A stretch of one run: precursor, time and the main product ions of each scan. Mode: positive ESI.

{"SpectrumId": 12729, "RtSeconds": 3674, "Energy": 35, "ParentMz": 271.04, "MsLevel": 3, "ms2": {"109.216": 23,"126.926": 24,"160.920": 60,"205.029": 12,"211.117": 23,"223.035": 51,"225.062": 29,"252.998": 100,"262.226": 73}}

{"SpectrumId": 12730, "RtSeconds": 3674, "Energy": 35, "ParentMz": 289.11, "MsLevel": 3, "ms2": {"168.125": 82,"223.070": 38,"228.313": 43,"232.851": 30,"253.637": 100}}

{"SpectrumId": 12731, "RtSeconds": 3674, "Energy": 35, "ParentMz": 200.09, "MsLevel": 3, "ms2": {"146.136": 4,"155.079": 16,"157.983": 3,"169.991": 12,"173.011": 5,"182.071": 15,"191.003": 100}}

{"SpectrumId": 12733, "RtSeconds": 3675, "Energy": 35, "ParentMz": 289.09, "ms2": {"126.991": 40,"144.893": 6,"162.820": 6,"168.903": 4,"185.130": 5,"192.946": 7,"199.193": 10,"211.071": 10,"222.995": 4,"224.987": 4,"228.132": 11,"229.093": 4,"240.896": 6,"243.056": 8,"253.053": 27,"270.996": 100,"272.044": 8,"280.192": 25}}

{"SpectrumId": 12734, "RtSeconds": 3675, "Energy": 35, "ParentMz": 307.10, "ms2": {"169.169": 16,"224.762": 13,"241.165": 22,"243.132": 12,"255.282": 7,"287.951": 11,"289.298": 100}}

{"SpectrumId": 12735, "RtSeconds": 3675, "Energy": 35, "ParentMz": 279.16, "ms2": {"94.881": 8,"108.983": 16,"116.997": 6,"122.849": 5,"149.073": 21,"157.130": 6,"163.175": 7,"167.048": 9,"201.254": 9,"215.088": 10,"217.065": 4,"224.154": 11,"225.189": 5,"233.220": 13,"235.011": 13,"237.937": 7,"241.042": 22,"261.163": 100}}

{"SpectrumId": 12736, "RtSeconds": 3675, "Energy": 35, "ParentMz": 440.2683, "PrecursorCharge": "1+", "ms2": {"157.097": 26,"174.852": 35,"210.167": 22,"237.148": 25,"267.102": 20,"307.262": 22,"336.383": 41,"338.339": 47,"350.014": 78,"384.773": 19,"386.868": 66,"394.122": 57,"397.297": 24,"398.951": 19,"401.376": 21,"413.315": 27,"422.361": 100,"431.246": 65}}

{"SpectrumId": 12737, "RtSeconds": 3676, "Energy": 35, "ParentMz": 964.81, "ms2": {"702.918": 37,"838.272": 19,"885.884": 100,"891.497": 10,"946.015": 34,"947.306": 14}}

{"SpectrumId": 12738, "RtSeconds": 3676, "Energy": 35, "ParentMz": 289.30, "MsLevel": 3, "ms2": {"163.067": 43,"222.921": 45,"224.107": 33,"226.963": 31,"243.173": 90,"247.190": 27,"253.140": 100,"259.041": 29,"260.618": 41,"271.207": 98}}

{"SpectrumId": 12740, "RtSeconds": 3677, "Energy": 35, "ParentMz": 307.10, "ms2": {"90.916": 5,"126.847": 4,"145.059": 39,"175.152": 9,"211.120": 4,"213.019": 3,"216.917": 4,"227.181": 13,"228.885": 8,"241.288": 5,"242.987": 4,"253.136": 7,"261.259": 11,"263.062": 6,"270.197": 3,"271.080": 37,"273.168": 7,"289.121": 100}}

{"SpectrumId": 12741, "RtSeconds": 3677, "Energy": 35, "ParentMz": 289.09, "ms2": {"127.068": 38,"134.824": 2,"145.140": 6,"154.007": 2,"162.852": 10,"164.962": 5,"167.022": 10,"168.928": 6,"181.041": 5,"211.009": 2,"240.819": 5,"243.053": 6,"247.222": 4,"248.061": 3,"253.016": 11,"271.087": 100,"272.224": 3,"280.053": 7}}

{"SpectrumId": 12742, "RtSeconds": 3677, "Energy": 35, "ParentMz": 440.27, "ms2": {"150.877": 22,"230.935": 19,"335.313": 22,"350.161": 28,"354.182": 12,"380.194": 35,"395.288": 45,"404.346": 90,"405.094": 23,"410.950": 62,"422.199": 100,"422.922": 27,"431.890": 13}}

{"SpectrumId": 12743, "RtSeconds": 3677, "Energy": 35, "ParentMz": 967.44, "ms2": {"416.379": 16,"525.093": 65,"830.207": 100,"876.992": 15}}

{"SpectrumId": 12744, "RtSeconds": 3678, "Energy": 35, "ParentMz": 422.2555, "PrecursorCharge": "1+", "ms2": {"166.109": 15,"168.012": 18,"193.139": 15,"224.981": 23,"231.049": 14,"247.259": 19,"322.316": 11,"351.342": 24,"376.051": 47,"378.427": 18,"381.056": 22,"386.192": 13,"386.967": 51,"390.969": 31,"395.312": 12,"404.213": 100,"405.190": 57,"413.331": 32}}

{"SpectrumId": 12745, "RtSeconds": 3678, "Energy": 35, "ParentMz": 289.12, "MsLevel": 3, "ms2": {"143.083": 18,"165.210": 69,"193.128": 82,"210.977": 40,"222.898": 21,"235.083": 69,"271.290": 100}}

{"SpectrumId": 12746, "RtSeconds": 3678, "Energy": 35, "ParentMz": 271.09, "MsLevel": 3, "ms2": {"142.478": 100,"162.884": 58,"177.067": 31,"226.587": 39,"253.092": 100}}

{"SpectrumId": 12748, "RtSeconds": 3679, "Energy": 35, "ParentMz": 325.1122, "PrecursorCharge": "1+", "ms2": {"163.008": 21,"184.833": 6,"209.229": 4,"225.286": 11,"233.103": 5,"234.979": 3,"253.073": 15,"259.085": 10,"265.284": 4,"268.297": 27,"269.297": 45,"270.048": 6,"270.871": 21,"288.286": 13,"288.941": 100,"294.804": 2}}

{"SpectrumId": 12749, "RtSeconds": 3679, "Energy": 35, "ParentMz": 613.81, "ms2": {"222.139": 26,"233.060": 60,"237.142": 98,"366.442": 100,"371.268": 33,"381.251": 14,"411.903": 25,"427.158": 52,"468.132": 21,"504.877": 28,"554.295": 32,"555.521": 35,"570.587": 44,"578.531": 23,"595.465": 86}}

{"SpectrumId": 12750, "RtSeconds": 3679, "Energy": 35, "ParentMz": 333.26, "ms2": {"135.075": 2,"137.183": 5,"146.970": 5,"165.121": 3,"214.792": 4,"237.172": 7,"243.101": 12,"247.151": 3,"279.119": 13,"286.100": 4,"289.161": 4,"297.113": 77,"304.365": 3,"315.079": 100,"316.180": 9,"324.231": 71}}

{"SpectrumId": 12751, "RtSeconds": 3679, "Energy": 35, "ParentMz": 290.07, "ms2": {"191.026": 6,"200.034": 100,"272.030": 8,"273.254": 2,"281.170": 12}}

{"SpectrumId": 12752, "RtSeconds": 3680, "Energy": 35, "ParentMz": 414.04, "ms2": {"285.109": 5,"301.158": 35,"323.918": 63,"365.994": 18,"378.115": 16,"382.883": 15,"385.412": 20,"394.994": 7,"396.394": 100}}

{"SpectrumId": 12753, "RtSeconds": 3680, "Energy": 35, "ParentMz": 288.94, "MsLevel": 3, "ms2": {"233.287": 76,"241.031": 100,"252.867": 74,"270.943": 32}}

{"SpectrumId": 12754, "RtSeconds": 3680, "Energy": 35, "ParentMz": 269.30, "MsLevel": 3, "ms2": {"185.220": 4,"211.992": 35,"213.111": 100,"224.125": 2,"253.318": 10}}

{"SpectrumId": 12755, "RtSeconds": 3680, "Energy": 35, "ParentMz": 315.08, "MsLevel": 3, "ms2": {"183.127": 32,"258.896": 38,"297.485": 100}}

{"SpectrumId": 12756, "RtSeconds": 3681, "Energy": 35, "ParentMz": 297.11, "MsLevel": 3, "ms2": {"180.890": 14,"208.940": 6,"243.360": 8,"279.199": 100}}

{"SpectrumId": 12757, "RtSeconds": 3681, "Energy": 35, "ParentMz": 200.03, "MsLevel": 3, "ms2": {"146.064": 4,"152.001": 3,"154.958": 20,"161.085": 2,"170.107": 20,"176.152": 2,"181.967": 10,"191.043": 100}}

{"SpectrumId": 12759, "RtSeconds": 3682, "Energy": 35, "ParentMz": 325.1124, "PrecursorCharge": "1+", "ms2": {"126.934": 3,"144.813": 5,"162.938": 11,"252.953": 8,"258.871": 15,"268.156": 85,"269.273": 37,"270.965": 29,"279.127": 2,"288.810": 100,"307.136": 29}}

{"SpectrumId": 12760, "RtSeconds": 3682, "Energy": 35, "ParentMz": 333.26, "ms2": {"200.113": 7,"243.217": 4,"278.895": 4,"297.134": 100,"315.004": 75,"318.268": 2,"323.938": 30}}

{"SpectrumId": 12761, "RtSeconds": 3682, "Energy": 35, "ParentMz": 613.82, "ms2": {"312.188": 21,"355.249": 7,"397.201": 14,"428.213": 39,"449.354": 21,"463.350": 14,"494.167": 13,"521.151": 9,"525.175": 5,"596.325": 51,"604.348": 100}}

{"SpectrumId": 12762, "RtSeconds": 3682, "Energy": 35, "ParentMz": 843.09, "ms2": {"662.467": 100,"773.335": 67,"825.091": 69,"829.838": 19}}

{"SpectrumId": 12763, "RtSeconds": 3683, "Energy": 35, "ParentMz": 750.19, "ms2": {"347.259": 100,"371.316": 20,"562.780": 52,"686.392": 24,"714.004": 49}}

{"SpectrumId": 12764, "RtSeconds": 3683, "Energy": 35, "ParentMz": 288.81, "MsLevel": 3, "ms2": {"127.050": 49,"198.546": 100,"271.115": 18}}

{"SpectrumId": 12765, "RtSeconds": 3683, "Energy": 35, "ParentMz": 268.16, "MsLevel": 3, "ms2": {"212.152": 100,"252.188": 5,"253.166": 2}}

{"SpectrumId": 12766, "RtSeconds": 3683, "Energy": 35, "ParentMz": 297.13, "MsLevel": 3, "ms2": {"112.508": 2,"122.891": 7,"157.054": 3,"191.047": 2,"215.448": 4,"236.996": 15,"261.183": 14,"279.187": 100}}

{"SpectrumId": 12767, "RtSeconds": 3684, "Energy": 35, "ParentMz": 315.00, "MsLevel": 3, "ms2": {"106.928": 2,"163.024": 3,"231.334": 4,"251.975": 3,"272.927": 5,"278.761": 3,"287.200": 3,"297.213": 100}}

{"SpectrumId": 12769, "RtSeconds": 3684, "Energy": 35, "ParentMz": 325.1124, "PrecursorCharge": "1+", "ms2": {"126.984": 4,"162.833": 10,"182.155": 3,"199.030": 5,"204.869": 2,"223.113": 3,"252.989": 8,"261.218": 3,"263.952": 2,"268.222": 16,"269.253": 68,"271.185": 11,"288.959": 100,"307.228": 18}}

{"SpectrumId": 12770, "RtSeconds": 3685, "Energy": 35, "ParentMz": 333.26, "ms2": {"234.072": 4,"237.089": 3,"279.142": 9,"287.137": 3,"297.148": 100,"315.157": 86,"324.092": 10}}

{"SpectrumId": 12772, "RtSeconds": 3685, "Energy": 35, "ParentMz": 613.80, "ms2": {"340.903": 53,"412.004": 13,"434.320": 14,"457.195": 23,"468.284": 31,"495.264": 25,"503.410": 79,"512.405": 28,"523.383": 19,"525.545": 22,"554.303": 23,"555.554": 74,"563.376": 23,"577.868": 72,"578.503": 100,"586.199": 17,"595.205": 51,"598.964": 31}}

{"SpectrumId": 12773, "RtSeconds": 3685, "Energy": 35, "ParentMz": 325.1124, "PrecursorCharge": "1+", "ms2": {"145.029": 5,"153.008": 6,"163.062": 6,"238.027": 5,"248.000": 6,"248.951": 6,"259.885": 19,"260.732": 5,"268.238": 34,"269.281": 100,"270.254": 36,"271.963": 15,"281.745": 5,"289.955": 87,"298.027": 4,"308.222": 58,"309.009": 5,"317.778": 5}}

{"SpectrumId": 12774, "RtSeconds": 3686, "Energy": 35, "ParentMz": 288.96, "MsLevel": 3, "ms2": {"107.293": 46,"163.181": 38,"180.920": 38,"189.071": 100,"222.926": 28,"224.961": 28,"252.967": 51,"260.854": 28,"265.761": 74}}

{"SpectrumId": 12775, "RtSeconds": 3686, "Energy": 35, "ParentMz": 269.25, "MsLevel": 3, "ms2": {"92.856": 3,"212.233": 78,"213.091": 100,"253.146": 20}}

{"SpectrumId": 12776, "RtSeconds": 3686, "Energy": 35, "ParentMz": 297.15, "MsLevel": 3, "ms2": {"149.220": 4,"165.001": 8,"243.017": 3,"261.361": 4,"279.249": 100}}

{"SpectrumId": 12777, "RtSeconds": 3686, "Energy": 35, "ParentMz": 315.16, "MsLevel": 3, "ms2": {"165.074": 5,"213.129": 9,"219.112": 14,"279.345": 24,"287.548": 12,"296.965": 100,"297.582": 30}}

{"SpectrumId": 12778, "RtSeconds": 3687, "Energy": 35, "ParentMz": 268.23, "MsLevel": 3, "ms2": {"212.034": 100,"252.140": 8}}

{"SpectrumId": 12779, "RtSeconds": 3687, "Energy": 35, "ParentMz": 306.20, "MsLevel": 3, "ms2": {"148.083": 6,"186.499": 8,"199.109": 3,"214.204": 11,"215.264": 2,"228.043": 4,"234.070": 4,"246.291": 6,"262.402": 6,"264.309": 8,"272.260": 7,"274.559": 9,"286.349": 4,"288.174": 100}}

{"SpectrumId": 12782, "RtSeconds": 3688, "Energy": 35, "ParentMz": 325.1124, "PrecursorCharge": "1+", "ms2": {"128.061": 6,"178.047": 11,"190.243": 7,"211.801": 10,"228.139": 6,"245.128": 22,"254.101": 11,"255.176": 10,"258.215": 8,"260.129": 35,"269.289": 100,"270.201": 20,"271.987": 38,"282.285": 6,"288.997": 6,"290.003": 86,"308.192": 65,"317.875": 7}}

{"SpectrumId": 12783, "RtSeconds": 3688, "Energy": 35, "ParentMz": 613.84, "ms2": {"267.924": 17,"270.284": 34,"294.941": 21,"388.347": 47,"413.322": 68,"470.407": 11,"509.187": 18,"539.189": 20,"567.274": 69,"569.426": 70,"577.334": 19,"595.887": 100,"596.498": 11}}

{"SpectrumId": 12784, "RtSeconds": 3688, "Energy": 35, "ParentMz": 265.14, "ms2": {"121.064": 6,"140.969": 8,"144.961": 21,"150.981": 7,"163.001": 25,"167.165": 12,"180.996": 9,"183.048": 8,"187.119": 71,"189.108": 14,"201.145": 16,"204.949": 23,"208.058": 6,"209.005": 17,"219.266": 46,"219.925": 11,"229.243": 12,"246.968": 100}}

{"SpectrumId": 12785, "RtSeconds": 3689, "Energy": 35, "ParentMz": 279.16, "ms2": {"114.976": 5,"123.107": 4,"136.952": 5,"144.900": 5,"167.069": 13,"187.091": 6,"193.860": 4,"204.862": 76,"218.974": 8,"221.283": 12,"224.899": 3,"232.876": 26,"237.144": 22,"243.147": 25,"251.316": 4,"261.185": 100,"262.130": 6,"270.322": 16}}

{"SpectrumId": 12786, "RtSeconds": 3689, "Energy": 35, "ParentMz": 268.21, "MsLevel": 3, "ms2": {"212.061": 100,"252.224": 11}}

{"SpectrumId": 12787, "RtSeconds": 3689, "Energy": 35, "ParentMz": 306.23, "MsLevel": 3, "ms2": {"228.220": 3,"260.154": 5,"260.988": 2,"261.962": 3,"264.394": 2,"273.143": 3,"278.247": 9,"286.228": 4,"288.236": 100}}

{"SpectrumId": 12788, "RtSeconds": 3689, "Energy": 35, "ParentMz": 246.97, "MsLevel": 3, "ms2": {"84.800": 17,"135.108": 77,"149.349": 13,"150.929": 14,"160.229": 59,"160.881": 12,"175.254": 18,"177.144": 51,"179.403": 17,"186.774": 21,"188.182": 36,"189.296": 60,"191.045": 76,"201.141": 93,"202.687": 100,"204.966": 44,"219.165": 88,"229.232": 78}}

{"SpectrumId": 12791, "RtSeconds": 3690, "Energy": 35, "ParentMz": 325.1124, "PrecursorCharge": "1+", "ms2": {"110.004": 3,"127.007": 7,"163.101": 3,"215.166": 10,"226.151": 5,"248.060": 5,"265.178": 19,"269.174": 65,"270.283": 21,"272.179": 22,"282.218": 4,"289.913": 100,"291.296": 2,"307.083": 7,"308.178": 17}}

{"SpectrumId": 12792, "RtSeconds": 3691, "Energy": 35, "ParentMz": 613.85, "ms2": {"224.214": 9,"227.118": 8,"235.154": 21,"356.882": 24,"371.342": 11,"376.260": 10,"398.437": 30,"411.287": 20,"451.416": 100,"517.106": 30,"525.941": 34,"557.774": 54,"559.587": 33,"569.417": 22,"577.595": 11,"595.095": 28,"596.514": 10,"605.442": 57}}

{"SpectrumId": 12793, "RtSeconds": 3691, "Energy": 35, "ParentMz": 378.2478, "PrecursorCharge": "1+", "ms2": {"127.053": 32,"137.000": 55,"138.985": 22,"145.086": 24,"153.161": 25,"193.107": 21,"195.197": 43,"198.201": 46,"199.079": 23,"216.931": 28,"225.044": 33,"239.995": 17,"298.310": 37,"318.897": 72,"333.295": 43,"337.310": 25,"342.785": 100,"351.366": 48}}

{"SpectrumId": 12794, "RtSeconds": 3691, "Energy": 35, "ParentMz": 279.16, "ms2": {"107.120": 2,"148.997": 8,"161.085": 6,"166.820": 6,"194.212": 3,"204.839": 24,"209.183": 3,"223.172": 5,"225.071": 7,"237.110": 11,"243.040": 8,"251.231": 9,"252.225": 7,"253.120": 4,"256.727": 5,"258.926": 11,"261.202": 100}}

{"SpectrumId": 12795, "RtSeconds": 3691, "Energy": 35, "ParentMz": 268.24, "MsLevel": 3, "ms2": {"212.041": 100,"252.163": 5}}

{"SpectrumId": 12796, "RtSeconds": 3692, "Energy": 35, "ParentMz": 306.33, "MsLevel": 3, "ms2": {"191.111": 9,"191.801": 5,"215.234": 3,"220.379": 2,"244.994": 9,"246.021": 9,"260.269": 3,"271.188": 11,"273.049": 4,"278.291": 8,"288.288": 100}}

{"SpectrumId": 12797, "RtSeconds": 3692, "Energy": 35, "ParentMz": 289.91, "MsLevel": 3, "ms2": {"184.475": 69,"244.002": 95,"272.385": 100}}

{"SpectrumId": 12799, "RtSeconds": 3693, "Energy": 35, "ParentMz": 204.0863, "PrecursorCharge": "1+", "ms2": {"95.855": 15,"96.981": 3,"113.919": 66,"126.002": 25,"126.968": 3,"138.010": 31,"143.974": 17,"150.089": 10,"156.070": 23,"162.104": 2,"168.005": 100,"186.107": 37}}

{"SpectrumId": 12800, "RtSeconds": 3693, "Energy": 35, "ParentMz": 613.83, "ms2": {"215.159": 18,"234.072": 16,"247.012": 25,"341.125": 10,"371.240": 16,"378.094": 26,"384.137": 21,"387.405": 11,"415.142": 19,"423.474": 100,"426.147": 20,"533.283": 81,"554.914": 57,"559.242": 64,"567.036": 20,"581.386": 47,"595.452": 20,"596.403": 50}}

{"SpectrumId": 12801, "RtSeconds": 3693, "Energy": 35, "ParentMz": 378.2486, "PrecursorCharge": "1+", "ms2": {"110.968": 10,"136.018": 9,"145.028": 12,"152.899": 28,"161.013": 28,"185.077": 20,"198.200": 15,"208.014": 11,"230.019": 34,"253.248": 30,"289.154": 60,"305.271": 19,"322.130": 20,"332.243": 17,"342.166": 12,"343.070": 48,"359.947": 100,"360.837": 69}}

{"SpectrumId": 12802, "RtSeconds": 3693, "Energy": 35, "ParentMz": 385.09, "ms2": {"157.091": 7,"211.032": 17,"222.824": 7,"224.246": 8,"241.246": 10,"258.968": 22,"265.147": 6,"268.056": 7,"276.963": 43,"283.269": 6,"295.041": 100,"307.018": 23,"325.002": 58,"326.122": 8,"338.696": 10,"344.008": 7,"348.994": 26,"367.316": 91}}

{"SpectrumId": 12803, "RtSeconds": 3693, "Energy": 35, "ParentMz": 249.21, "ms2": {"114.923": 28,"116.966": 19,"134.937": 4,"158.929": 6,"164.966": 4,"172.983": 58,"174.895": 15,"189.242": 6,"200.203": 5,"203.092": 4,"205.220": 8,"207.229": 4,"231.023": 100,"234.231": 6}}

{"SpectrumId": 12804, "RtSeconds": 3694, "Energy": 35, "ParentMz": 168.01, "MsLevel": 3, "ms2": {"98.154": 3,"108.169": 2,"109.967": 100,"122.111": 7,"125.945": 60,"126.793": 21,"137.831": 46,"149.972": 63}}

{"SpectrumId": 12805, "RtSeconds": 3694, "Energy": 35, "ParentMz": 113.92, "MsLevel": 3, "ms2": {"95.943": 100}}

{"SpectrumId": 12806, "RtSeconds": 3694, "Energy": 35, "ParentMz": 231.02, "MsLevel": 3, "ms2": {"147.198": 41,"148.859": 26,"174.389": 36,"185.348": 18,"189.368": 100,"203.069": 19,"213.199": 69}}

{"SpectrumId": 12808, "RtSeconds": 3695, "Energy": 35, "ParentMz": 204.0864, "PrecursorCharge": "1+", "ms2": {"95.999": 16,"113.992": 74,"125.985": 21,"126.962": 3,"137.992": 31,"143.940": 15,"144.932": 2,"150.048": 7,"156.042": 19,"162.047": 3,"167.934": 100,"186.007": 35}}

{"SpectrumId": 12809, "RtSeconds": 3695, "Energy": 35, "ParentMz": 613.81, "ms2": {"295.039": 36,"301.165": 25,"309.260": 37,"351.126": 52,"355.388": 61,"462.519": 81,"484.393": 39,"493.291": 100,"501.519": 56,"503.060": 45,"523.906": 36,"533.322": 36,"570.528": 32,"578.537": 54,"593.192": 32,"595.264": 67,"596.043": 59,"597.081": 43}}

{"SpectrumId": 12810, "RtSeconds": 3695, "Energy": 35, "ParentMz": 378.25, "ms2": {"131.148": 24,"163.038": 40,"185.104": 12,"189.034": 31,"193.174": 29,"207.111": 21,"227.063": 15,"235.939": 15,"241.182": 67,"249.081": 13,"262.105": 13,"270.819": 26,"283.227": 12,"291.321": 22,"328.966": 26,"360.136": 100,"360.907": 81,"369.734": 73}}

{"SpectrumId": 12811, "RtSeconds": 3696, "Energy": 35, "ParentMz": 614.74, "ms2": {"241.124": 33,"279.289": 37,"306.362": 39,"363.268": 45,"374.069": 37,"443.203": 100,"452.212": 37,"456.070": 36,"471.199": 46,"478.045": 30,"497.315": 33,"520.990": 37,"554.378": 30,"571.703": 31,"579.296": 49,"582.336": 46,"596.161": 92,"597.404": 56}}

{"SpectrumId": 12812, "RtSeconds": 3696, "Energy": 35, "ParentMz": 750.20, "ms2": {"353.406": 12,"364.283": 8,"488.676": 13,"556.295": 15,"578.739": 100,"638.265": 18,"700.364": 15,"714.239": 19,"731.402": 73,"740.148": 74}}

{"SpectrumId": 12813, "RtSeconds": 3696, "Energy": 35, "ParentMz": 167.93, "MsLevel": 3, "ms2": {"79.855": 2,"95.825": 2,"107.864": 2,"109.955": 100,"122.038": 4,"125.963": 81,"127.097": 5,"137.998": 27,"149.983": 66}}

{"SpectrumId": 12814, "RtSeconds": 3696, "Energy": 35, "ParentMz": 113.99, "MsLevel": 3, "ms2": {"95.916": 100}}

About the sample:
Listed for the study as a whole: food metagenome, blank sample
Acquired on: LTQ-FT (Thermo Fisher Scientific)
Run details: food: Honey; organism: food metagenome
Title: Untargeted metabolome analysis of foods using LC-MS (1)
